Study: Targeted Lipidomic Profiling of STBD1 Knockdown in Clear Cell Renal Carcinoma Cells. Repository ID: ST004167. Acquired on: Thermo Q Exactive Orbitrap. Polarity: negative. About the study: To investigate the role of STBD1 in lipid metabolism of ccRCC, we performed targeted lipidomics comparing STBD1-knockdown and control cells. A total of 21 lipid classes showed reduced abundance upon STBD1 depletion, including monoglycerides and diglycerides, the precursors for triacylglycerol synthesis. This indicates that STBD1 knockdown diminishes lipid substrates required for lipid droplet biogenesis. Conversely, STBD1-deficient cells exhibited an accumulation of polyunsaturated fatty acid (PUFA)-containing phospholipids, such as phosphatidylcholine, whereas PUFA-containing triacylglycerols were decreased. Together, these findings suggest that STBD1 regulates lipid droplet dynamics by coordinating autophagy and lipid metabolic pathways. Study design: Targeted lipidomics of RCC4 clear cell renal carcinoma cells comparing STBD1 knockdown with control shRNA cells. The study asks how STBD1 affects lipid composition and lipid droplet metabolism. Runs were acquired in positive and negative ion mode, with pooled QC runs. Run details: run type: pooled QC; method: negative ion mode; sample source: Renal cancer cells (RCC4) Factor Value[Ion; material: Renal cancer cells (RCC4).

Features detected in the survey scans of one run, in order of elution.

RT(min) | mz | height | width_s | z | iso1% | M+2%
5.58 | 786.8441 | 3.1e4 | 14 | - | - | -
5.58 | 662.8252 | 3.0e4 | 13 | - | - | -
5.58 | 300.9022 | 2.9e4 | 14 | - | - | -
5.58 | 534.8624 | 2.9e4 | 11 | - | - | -
5.58 | 233.9305 | 2.9e4 | 6 | - | - | -
5.58 | 241.1808 | 2.8e4 | 19 | - | - | -
5.58 | 322.9048 | 2.8e4 | 11 | - | - | -
5.58 | 402.8850 | 2.8e4 | 11 | - | - | -
5.58 | 376.9039 | 2.8e4 | 18 | - | - | -
5.58 | 666.8423 | 2.7e4 | 14 | - | - | -
5.58 | 859.4749 | 2.7e4 | 13 | - | - | -
5.58 | 560.8864 | 2.6e4 | 14 | - | - | -
5.58 | 461.8819 | 2.6e4 | 13 | - | - | -
5.58 | 215.1650 | 2.6e4 | 13 | - | - | -
5.58 | 602.8496 | 2.5e4 | 13 | - | - | -
5.58 | 569.8495 | 2.5e4 | 11 | - | - | -
5.58 | 257.8194 | 2.4e4 | 18 | - | - | -
5.58 | 437.8936 | 2.4e4 | 14 | - | - | -
5.58 | 390.8735 | 2.3e4 | 16 | - | - | -
5.58 | 260.9164 | 2.3e4 | 9 | - | - | -
5.58 | 792.8610 | 2.3e4 | 11 | - | - | -
5.58 | 404.8819 | 2.2e4 | 9 | - | - | -
5.58 | 295.2282 | 2.2e4 | 18 | - | - | -
5.58 | 201.9405 | 2.2e4 | 13 | - | - | -
5.58 | 264.0302 | 2.2e4 | 13 | - | - | -
5.58 | 239.1288 | 2.0e4 | 21 | - | - | -
5.58 | 512.8792 | 2.0e4 | 16 | - | - | -
5.58 | 247.9830 | 1.8e4 | 8 | - | - | -
5.58 | 213.1494 | 1.7e4 | 13 | - | - | -
5.58 | 227.0923 | 1.6e4 | 16 | - | - | -
5.58 | 526.8746 | 1.6e4 | 16 | - | - | -
5.58 | 352.9120 | 1.5e4 | 14 | - | - | -
5.61 | 236.1052 | 1.7e5 | 8 | - | - | -
5.61 | 412.1926 | 1.5e5 | 13 | 1 | 33 | -
5.61 | 457.1442 | 1.4e5 | 8 | - | - | -
5.61 | 231.9314 | 1.4e5 | 8 | - | - | -
5.61 | 325.2176 | 1.3e5 | 13 | 1 | 24 | -
5.61 | 418.1588 | 9.4e4 | 8 | - | - | -
5.61 | 508.8767 | 8.4e4 | 9 | - | - | -
5.61 | 390.9021 | 7.6e4 | 13 | - | - | -
5.61 | 304.9144 | 7.4e4 | 9 | - | - | -
5.61 | 239.9492 | 7.3e4 | 8 | - | - | -
5.61 | 238.9316 | 7.2e4 | 13 | - | - | -
5.61 | 254.9264 | 7.2e4 | 13 | - | - | -
5.61 | 440.8893 | 7.0e4 | 9 | - | - | -
5.61 | 365.8878 | 7.0e4 | 8 | - | - | -
5.61 | 242.1761 | 6.4e4 | 9 | - | - | -
5.61 | 229.9204 | 5.9e4 | 8 | - | - | -
5.61 | 225.8971 | 5.8e4 | 8 | - | - | -
5.61 | 219.8452 | 5.7e4 | 11 | - | - | -
5.61 | 445.1502 | 5.5e4 | 6 | - | - | -
5.61 | 468.8970 | 5.4e4 | 8 | - | - | -
5.61 | 367.2645 | 5.2e4 | 11 | - | - | -
5.61 | 433.8751 | 5.2e4 | 8 | - | - | -
5.61 | 458.8893 | 5.1e4 | 9 | - | - | -
5.61 | 400.1693 | 5.1e4 | 6 | - | - | -
5.61 | 644.8519 | 4.7e4 | 9 | - | - | -
5.61 | 427.8587 | 4.6e4 | 9 | - | - | -
5.61 | 430.9281 | 4.2e4 | 11 | - | - | -
5.61 | 330.8993 | 4.1e4 | 11 | - | - | -
5.61 | 384.8850 | 4.0e4 | 11 | - | - | -
5.61 | 511.8529 | 3.8e4 | 9 | - | - | -
5.61 | 424.9112 | 3.7e4 | 8 | - | - | -
5.61 | 207.8364 | 3.7e4 | 11 | - | - | -
5.61 | 386.8625 | 3.6e4 | 13 | - | - | -
5.61 | 604.8721 | 3.5e4 | 9 | - | - | -
5.61 | 708.8271 | 3.4e4 | 16 | - | - | -
5.61 | 580.8666 | 3.3e4 | 11 | - | - | -
5.61 | 400.9095 | 3.3e4 | 11 | - | - | -
5.61 | 844.5710 | 3.3e4 | 14 | - | - | -
5.61 | 467.8364 | 3.3e4 | 8 | - | - | -
5.61 | 254.9169 | 3.3e4 | 8 | - | - | -
5.61 | 285.9087 | 3.2e4 | 11 | - | - | -
5.61 | 325.9065 | 3.2e4 | 16 | - | - | -
5.61 | 504.1174 | 3.1e4 | 11 | - | - | -
5.61 | 575.8635 | 3.1e4 | 13 | - | - | -
5.61 | 672.8601 | 3.0e4 | 11 | - | - | -
5.61 | 860.5656 | 3.0e4 | 13 | - | - | -
5.61 | 393.8943 | 2.7e4 | 9 | - | - | -
5.61 | 563.8337 | 2.6e4 | 13 | - | - | -
5.61 | 243.1965 | 2.6e4 | 14 | - | - | -
5.61 | 452.8726 | 2.6e4 | 13 | - | - | -
5.61 | 712.8378 | 2.5e4 | 13 | - | - | -
5.61 | 231.9172 | 2.5e4 | 13 | - | - | -
5.61 | 495.8461 | 2.5e4 | 9 | - | - | -
5.61 | 283.1706 | 2.4e4 | 21 | - | - | -
5.61 | 232.9145 | 2.4e4 | 14 | - | - | -
5.61 | 207.9310 | 2.4e4 | 6 | - | - | -
5.61 | 668.8420 | 2.4e4 | 13 | - | - | -
5.61 | 240.9286 | 2.1e4 | 21 | - | - | -
5.61 | 466.8741 | 2.1e4 | 14 | - | - | -
5.61 | 275.8794 | 2.0e4 | 14 | - | - | -
5.61 | 648.8549 | 2.0e4 | 13 | - | - | -
5.61 | 438.8744 | 1.9e4 | 22 | - | - | -
5.61 | 506.8611 | 1.8e4 | 16 | - | - | -
5.61 | 380.8730 | 1.8e4 | 13 | - | - | -
5.61 | 258.9156 | 1.8e4 | 14 | - | - | -
5.61 | 309.1711 | 1.7e4 | 14 | - | - | -
5.63 | 442.8944 | 8.9e4 | 13 | - | - | -
5.63 | 374.9069 | 7.5e4 | 37 | - | - | -
